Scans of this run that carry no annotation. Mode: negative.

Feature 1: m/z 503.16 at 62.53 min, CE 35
161.11 (12), 178.48 (7), 179.11 (10), 220.93 (7), 273.22 (7), 281.03 (22), 323.17 (45), 330.60 (7), 337.47 (8), 341.14 (42), 395.38 (20), 411.30 (14), 431.21 (9), 441.42 (14), 454.87 (12), 455.52 (100), 457.17 (46), 459.75 (23), 466.61 (8), 472.48 (100), 473.35 (20), 485.29 (67)

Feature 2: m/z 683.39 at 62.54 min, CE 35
503.48 (100), 592.29 (6)

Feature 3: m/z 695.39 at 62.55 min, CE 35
487.07 (9), 515.41 (6), 594.23 (5), 649.55 (100)

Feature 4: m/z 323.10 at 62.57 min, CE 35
100.94 (22), 112.96 (28), 118.90 (8), 124.98 (7), 130.92 (5), 142.96 (31), 155.13 (5), 160.97 (100), 167.01 (7), 178.99 (15), 203.12 (13), 221.04 (19), 233.08 (81), 235.13 (10), 263.02 (5), 275.10 (6), 277.23 (12), 279.26 (8), 305.20 (50)

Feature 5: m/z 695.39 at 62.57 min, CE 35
473.36 (5), 515.53 (7), 649.56 (100), 651.28 (5), 656.80 (8), 672.92 (5), 677.10 (4)

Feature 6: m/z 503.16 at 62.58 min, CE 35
161.01 (14), 221.08 (7), 323.17 (13), 341.23 (5), 441.41 (6), 442.91 (7), 455.40 (100), 457.16 (6), 459.29 (11), 467.34 (7), 472.33 (87), 473.40 (17), 483.30 (5), 484.27 (13), 485.21 (33), 493.72 (8)

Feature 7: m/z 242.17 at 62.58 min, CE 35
181.11 (82), 224.33 (9), 225.19 (100)

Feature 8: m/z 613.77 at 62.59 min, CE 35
175.16 (28), 218.99 (38), 241.26 (24), 268.88 (28), 271.20 (42), 280.29 (25), 403.26 (29), 406.99 (42), 433.39 (33), 450.64 (27), 451.59 (46), 459.29 (47), 491.40 (43), 500.52 (40), 525.47 (40), 540.61 (46), 555.22 (26), 568.26 (46), 569.64 (65), 593.34 (100), 596.05 (41), 613.82 (58)

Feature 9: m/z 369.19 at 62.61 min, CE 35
307.26 (11), 323.15 (100), 325.22 (5)

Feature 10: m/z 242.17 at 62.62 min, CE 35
181.11 (77), 224.30 (9), 225.14 (100)

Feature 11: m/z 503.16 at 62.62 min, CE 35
161.06 (7), 179.08 (9), 221.14 (5), 323.10 (26), 341.22 (7), 429.19 (4), 441.43 (7), 444.32 (5), 455.30 (69), 456.72 (6), 458.23 (6), 459.32 (8), 467.36 (10), 471.38 (6), 472.52 (100), 473.46 (11), 485.29 (32)

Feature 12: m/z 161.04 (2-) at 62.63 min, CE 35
58.86 (11), 73.05 (9), 74.96 (5), 80.96 (4), 82.93 (12), 86.92 (13), 88.84 (11), 96.90 (22), 98.91 (6), 100.77 (55), 105.20 (5), 112.98 (100), 114.97 (15), 131.00 (57), 132.90 (9), 142.95 (44)

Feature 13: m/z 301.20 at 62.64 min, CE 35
221.25 (31), 257.26 (6), 265.24 (18), 283.22 (100)

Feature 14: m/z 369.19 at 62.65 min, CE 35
307.29 (17), 323.18 (100), 325.21 (7)

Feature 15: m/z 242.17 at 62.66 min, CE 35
181.19 (82), 224.41 (12), 225.26 (100)

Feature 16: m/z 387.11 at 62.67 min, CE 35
285.19 (4), 307.38 (5), 313.08 (5), 322.57 (6), 341.05 (100), 342.89 (13), 351.27 (10), 368.55 (22), 369.31 (40)

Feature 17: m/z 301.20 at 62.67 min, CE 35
221.23 (29), 239.22 (4), 257.23 (6), 265.22 (17), 283.21 (100)

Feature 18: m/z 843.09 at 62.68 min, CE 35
487.26 (13), 492.42 (37), 500.54 (18), 501.49 (54), 511.55 (54), 513.29 (26), 537.18 (31), 555.46 (18), 616.66 (28), 621.30 (16), 624.03 (21), 636.24 (24), 648.42 (24), 672.58 (14), 699.42 (14), 749.33 (37), 775.56 (14), 779.95 (100), 799.13 (17), 806.24 (16), 824.15 (35), 826.28 (55)

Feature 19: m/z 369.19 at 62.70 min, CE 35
307.33 (24), 323.11 (100), 325.30 (9)

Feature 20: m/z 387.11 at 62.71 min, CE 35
161.07 (4), 340.66 (21), 341.27 (100), 343.29 (5), 351.39 (14), 369.23 (31)

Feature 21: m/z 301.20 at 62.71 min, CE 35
221.10 (35), 257.27 (5), 265.20 (16), 283.21 (100)

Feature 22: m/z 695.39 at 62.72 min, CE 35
515.55 (7), 649.52 (100)

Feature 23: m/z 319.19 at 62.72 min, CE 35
223.01 (4), 241.18 (9), 257.29 (15), 283.21 (10), 301.29 (100)

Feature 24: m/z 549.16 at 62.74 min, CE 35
327.18 (4), 369.26 (6), 452.94 (5), 459.31 (6), 503.26 (100), 505.45 (5)

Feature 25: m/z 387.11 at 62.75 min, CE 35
178.89 (4), 303.25 (4), 322.93 (6), 341.17 (100), 343.27 (9), 351.43 (4), 368.23 (10), 369.32 (28)

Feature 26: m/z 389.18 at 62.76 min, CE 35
124.97 (8), 142.97 (18), 179.02 (87), 209.17 (100), 237.00 (5), 240.67 (9), 253.04 (5), 259.33 (7), 261.33 (18), 275.38 (5), 288.06 (6), 292.90 (10), 301.36 (8), 303.35 (5), 313.21 (11), 343.19 (38), 344.45 (12), 345.21 (25), 353.57 (13), 361.11 (9), 370.25 (16), 371.28 (81)

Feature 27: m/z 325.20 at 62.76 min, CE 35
183.00 (10), 281.24 (100), 307.24 (14)

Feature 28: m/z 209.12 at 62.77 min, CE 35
149.16 (10), 151.17 (5), 153.24 (5), 163.01 (5), 165.10 (100), 167.02 (5), 178.82 (5), 191.18 (6), 193.13 (4), 194.22 (6)

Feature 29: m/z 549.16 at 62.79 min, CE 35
339.32 (5), 421.34 (5), 490.25 (4), 493.90 (6), 503.34 (100), 505.20 (9), 530.79 (6), 531.46 (5)

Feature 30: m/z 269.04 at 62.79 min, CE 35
149.01 (21), 150.96 (16), 181.12 (8), 182.93 (7), 197.03 (4), 199.21 (5), 201.05 (28), 207.11 (4), 224.08 (15), 225.11 (100), 226.12 (7), 227.02 (18), 241.21 (12), 251.25 (40), 269.16 (36)

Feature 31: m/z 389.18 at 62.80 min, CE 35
118.85 (6), 160.86 (12), 179.05 (100), 190.79 (6), 209.20 (83), 227.42 (9), 245.35 (7), 251.37 (6), 261.26 (18), 289.28 (6), 292.97 (5), 303.31 (15), 327.02 (7), 343.18 (42), 344.23 (14), 345.29 (31), 346.69 (12), 352.56 (8), 353.34 (58), 371.32 (54), 372.75 (6), 375.26 (6)

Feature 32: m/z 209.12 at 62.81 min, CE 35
94.90 (5), 147.04 (5), 148.92 (7), 150.91 (6), 162.87 (10), 165.07 (100), 166.85 (10), 167.46 (7), 181.19 (6), 190.94 (23), 194.15 (6), 208.90 (6)

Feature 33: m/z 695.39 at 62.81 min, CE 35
650.45 (100)

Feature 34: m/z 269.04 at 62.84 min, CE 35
149.01 (30), 150.98 (13), 158.97 (9), 181.13 (11), 183.11 (12), 184.83 (7), 197.07 (8), 201.09 (21), 223.01 (10), 225.03 (100), 226.13 (11), 227.13 (16), 241.03 (13), 251.27 (21), 269.10 (62)

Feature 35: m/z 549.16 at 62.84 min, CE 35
339.32 (5), 471.40 (8), 503.32 (100), 505.48 (4), 549.32 (4)

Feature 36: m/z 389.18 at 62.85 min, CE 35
112.92 (7), 145.09 (12), 160.86 (9), 178.97 (81), 209.14 (100), 233.25 (6), 252.79 (7), 261.27 (17), 293.09 (16), 303.15 (17), 305.25 (12), 327.20 (9), 339.21 (6), 343.09 (66), 344.26 (7), 345.14 (19), 353.12 (24), 359.11 (8), 370.30 (10), 371.24 (95), 372.36 (6), 373.34 (10)

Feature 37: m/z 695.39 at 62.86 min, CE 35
649.62 (40), 650.45 (100)

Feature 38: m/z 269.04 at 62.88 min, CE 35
148.92 (30), 150.94 (19), 159.17 (4), 181.04 (8), 182.98 (19), 184.75 (4), 197.10 (6), 200.97 (28), 224.27 (14), 225.06 (100), 225.97 (14), 227.05 (13), 241.03 (9), 251.21 (18), 269.09 (44)

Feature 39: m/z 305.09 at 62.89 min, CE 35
98.96 (8), 100.86 (12), 112.95 (20), 125.04 (23), 126.92 (17), 143.01 (54), 155.02 (7), 159.05 (7), 161.05 (23), 167.08 (13), 179.01 (16), 203.00 (7), 215.10 (28), 239.30 (8), 245.12 (18), 259.18 (6), 261.13 (32), 268.92 (14), 275.20 (31), 277.13 (12), 286.39 (100), 287.25 (84)

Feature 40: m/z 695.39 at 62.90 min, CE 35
650.57 (100)

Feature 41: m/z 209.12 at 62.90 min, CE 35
74.68 (4), 119.16 (6), 127.14 (4), 145.08 (11), 149.03 (15), 151.14 (11), 152.95 (9), 161.14 (4), 165.18 (100), 179.07 (5), 191.07 (38)

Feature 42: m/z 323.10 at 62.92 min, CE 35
100.94 (25), 112.98 (28), 118.97 (6), 125.00 (7), 130.89 (9), 141.02 (4), 142.92 (31), 158.97 (4), 161.05 (100), 179.03 (19), 203.06 (15), 215.12 (5), 220.98 (14), 233.03 (84), 235.14 (11), 263.09 (6), 275.02 (10), 277.20 (24), 279.14 (4), 293.26 (4), 305.13 (54)

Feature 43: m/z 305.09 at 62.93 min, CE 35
100.90 (11), 113.03 (13), 119.01 (7), 125.02 (18), 126.93 (20), 129.04 (4), 142.98 (48), 159.09 (10), 161.04 (11), 166.84 (6), 178.91 (14), 196.97 (13), 214.99 (6), 245.01 (15), 259.09 (9), 261.07 (23), 269.11 (5), 275.02 (14), 277.25 (5), 286.30 (100), 287.29 (53)

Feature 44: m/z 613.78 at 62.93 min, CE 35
197.00 (17), 258.44 (19), 269.01 (14), 297.90 (22), 311.14 (39), 355.29 (38), 393.22 (20), 452.38 (26), 469.99 (24), 485.50 (24), 490.02 (20), 517.50 (34), 521.40 (15), 525.41 (23), 532.37 (16), 533.35 (40), 551.46 (18), 554.94 (20), 566.98 (35), 569.85 (23), 593.84 (20), 595.08 (100)

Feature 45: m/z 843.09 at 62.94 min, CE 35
281.09 (18), 322.27 (19), 363.92 (11), 376.10 (13), 501.48 (14), 559.44 (22), 630.58 (20), 641.63 (40), 674.86 (46), 681.57 (34), 722.02 (16), 778.57 (46), 781.49 (34), 792.69 (22), 796.39 (23), 797.29 (39), 798.02 (27), 799.49 (41), 807.17 (100), 814.85 (22), 825.34 (57), 833.89 (48)

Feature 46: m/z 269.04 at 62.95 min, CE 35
149.06 (13), 149.96 (16), 151.98 (7), 180.07 (7), 181.04 (5), 182.06 (6), 184.10 (6), 186.17 (6), 198.10 (6), 202.16 (20), 204.31 (4), 209.91 (5), 225.27 (19), 226.14 (100), 227.22 (10), 228.10 (10), 242.19 (20), 251.21 (10), 252.13 (12)

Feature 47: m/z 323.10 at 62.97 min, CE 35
100.92 (19), 112.88 (31), 119.00 (6), 124.99 (9), 143.00 (22), 161.02 (100), 179.01 (14), 203.10 (10), 221.08 (21), 233.08 (84), 235.11 (8), 275.01 (6), 277.20 (20), 287.05 (5), 293.20 (6), 305.16 (67)

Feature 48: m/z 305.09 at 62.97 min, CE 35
97.06 (14), 100.91 (10), 113.02 (17), 124.91 (26), 126.99 (14), 142.98 (75), 155.05 (13), 158.74 (10), 160.94 (32), 167.02 (10), 178.91 (17), 197.19 (16), 208.98 (12), 215.05 (22), 233.29 (9), 241.11 (9), 245.09 (24), 261.12 (15), 275.12 (14), 276.98 (18), 286.17 (100), 287.16 (99)

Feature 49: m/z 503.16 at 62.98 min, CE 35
160.89 (13), 178.99 (18), 221.08 (28), 293.21 (14), 323.08 (54), 341.17 (38), 349.49 (10), 383.09 (21), 405.25 (14), 407.18 (12), 412.57 (12), 415.72 (9), 441.38 (12), 455.23 (17), 457.33 (47), 459.32 (36), 464.24 (10), 467.04 (47), 471.33 (19), 472.51 (100), 473.29 (15), 484.93 (40)

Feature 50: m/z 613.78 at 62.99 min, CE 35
270.97 (65), 293.20 (22), 331.56 (25), 339.40 (25), 355.28 (55), 374.33 (24), 398.72 (25), 445.21 (40), 450.80 (49), 487.20 (21), 518.68 (37), 535.53 (19), 553.26 (37), 566.27 (57), 567.25 (100), 575.29 (23), 576.24 (42), 576.96 (63), 589.65 (30), 593.33 (23), 595.12 (71), 596.38 (35)

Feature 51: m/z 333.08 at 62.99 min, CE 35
160.93 (6), 227.00 (6), 236.20 (4), 236.97 (6), 255.31 (9), 271.22 (10), 273.22 (10), 285.77 (7), 286.52 (28), 287.17 (77), 289.25 (12), 305.40 (5), 314.54 (24), 315.32 (100)

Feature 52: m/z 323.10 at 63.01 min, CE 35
100.95 (24), 112.92 (30), 118.95 (5), 124.89 (10), 130.96 (4), 142.97 (32), 158.94 (4), 160.91 (100), 166.99 (6), 179.03 (19), 203.08 (19), 214.97 (5), 221.12 (17), 233.09 (88), 235.18 (6), 263.02 (4), 275.16 (9), 277.11 (20), 293.12 (5), 305.15 (63)

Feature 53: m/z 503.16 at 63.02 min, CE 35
160.89 (29), 178.92 (9), 221.01 (40), 281.11 (18), 323.18 (51), 341.22 (19), 369.27 (19), 389.35 (16), 406.71 (11), 423.67 (10), 439.80 (9), 441.43 (17), 443.22 (16), 457.05 (100), 459.41 (32), 460.14 (10), 467.41 (29), 472.47 (57), 483.44 (10), 485.18 (34), 486.07 (13), 492.59 (14)

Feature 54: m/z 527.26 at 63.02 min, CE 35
179.22 (14), 207.07 (69), 231.10 (37), 251.16 (9), 257.14 (12), 259.24 (23), 283.20 (12), 331.22 (11), 347.14 (21), 365.25 (24), 385.40 (18), 397.49 (10), 403.30 (100), 407.32 (19), 410.57 (15), 421.43 (67), 439.37 (70), 465.23 (83), 481.31 (17), 483.31 (54), 497.14 (16), 509.14 (89)

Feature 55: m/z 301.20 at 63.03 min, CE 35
221.19 (10), 222.16 (26), 258.10 (5), 266.23 (14), 283.26 (29), 284.24 (100)

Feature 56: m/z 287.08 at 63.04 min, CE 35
113.08 (14), 124.96 (59), 136.95 (6), 139.04 (10), 142.96 (9), 149.02 (5), 155.05 (5), 161.08 (20), 164.89 (6), 179.12 (16), 184.98 (5), 191.19 (8), 209.15 (5), 221.35 (6), 225.14 (15), 227.11 (32), 241.20 (27), 243.19 (53), 251.27 (6), 259.26 (6), 269.09 (100), 271.94 (6)

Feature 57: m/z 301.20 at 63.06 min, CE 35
221.21 (31), 265.19 (19), 283.20 (100)

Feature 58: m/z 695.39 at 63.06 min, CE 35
353.11 (4), 487.45 (5), 649.47 (100), 677.23 (5)

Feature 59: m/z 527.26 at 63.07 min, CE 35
179.15 (9), 189.81 (9), 201.31 (8), 207.14 (47), 219.16 (8), 231.22 (18), 259.36 (28), 269.26 (10), 328.50 (17), 333.15 (13), 381.24 (8), 403.30 (33), 407.56 (7), 421.32 (78), 439.52 (100), 465.33 (32), 467.95 (8), 480.13 (8), 481.34 (18), 483.14 (24), 507.42 (11), 509.25 (25)

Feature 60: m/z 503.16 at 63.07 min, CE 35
161.06 (27), 179.02 (25), 221.14 (22), 262.76 (11), 281.13 (15), 323.23 (100), 328.99 (11), 341.05 (45), 367.45 (10), 369.51 (9), 411.21 (12), 431.36 (15), 441.49 (12), 443.43 (23), 455.35 (18), 457.12 (45), 459.30 (42), 472.46 (67), 473.41 (11), 484.85 (64), 485.57 (9), 486.32 (10)

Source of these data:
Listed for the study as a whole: food metagenome, blank sample
MS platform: LTQ-FT (Thermo Fisher Scientific)
This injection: food: Honey; organism: food metagenome
Data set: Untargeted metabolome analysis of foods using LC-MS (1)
